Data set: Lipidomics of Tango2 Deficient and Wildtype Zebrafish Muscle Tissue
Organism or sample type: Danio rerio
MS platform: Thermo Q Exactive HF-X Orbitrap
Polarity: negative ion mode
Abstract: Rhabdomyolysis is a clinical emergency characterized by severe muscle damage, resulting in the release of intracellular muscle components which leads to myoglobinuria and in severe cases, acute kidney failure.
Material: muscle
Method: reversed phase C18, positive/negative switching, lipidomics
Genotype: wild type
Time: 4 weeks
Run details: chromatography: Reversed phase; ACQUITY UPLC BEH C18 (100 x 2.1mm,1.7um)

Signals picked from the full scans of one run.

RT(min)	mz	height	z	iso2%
8.31	902.4967	7.1e5	-	-
8.31	591.4313	6.2e5	-	-
8.31	231.0639	4.9e5	-	-
8.33	574.4525	5.4e6	1	-
8.33	843.5052	2.8e6	1	-
8.33	579.0529	6.8e5	-	-
8.33	465.4317	4.4e5	-	-
8.35	910.5629	2.8e6	1	-
8.35	884.5485	1.1e6	-	-
8.35	807.5402	6.5e5	-	-
8.35	1023.6623	6.1e5	-	-
8.37	1750.1107	3.4e6	1	48
8.37	938.5945	2.7e6	1	-
8.37	819.4981	2.3e6	1	-
8.37	832.5507	1.1e6	-	-
8.37	830.5379	7.9e5	-	-
8.37	630.0451	6.9e5	-	-
8.39	355.3226	4.5e6	1	-
8.39	990.5515	3.1e6	1	-
8.39	939.5527	2.2e6	1	-
8.39	890.5586	1.6e6	1	-
8.39	1036.5421	1.2e6	-	-
8.39	864.4965	8.9e5	-	-
8.39	1686.0631	7.7e5	-	-
8.39	581.5164	6.2e5	-	-
8.39	391.0001	4.1e5	-	-
8.39	451.0186	3.3e5	-	-
8.41	912.5336	3.9e6	1	59
8.41	724.4936	2.1e6	1	-
8.41	974.5733	1.4e6	1	-
8.41	1756.0637	1.0e6	1	-
8.41	1792.0998	9.9e5	-	-
8.41	563.5054	8.4e5	-	-
8.41	843.0630	7.2e5	-	-
8.41	974.5241	6.0e5	-	-
8.41	669.0521	4.8e5	-	-
8.44	712.4942	6.0e6	1	12
8.44	1776.1273	3.1e6	1	64
8.44	735.5837	9.2e5	-	-
8.44	264.9905	3.2e5	-	-
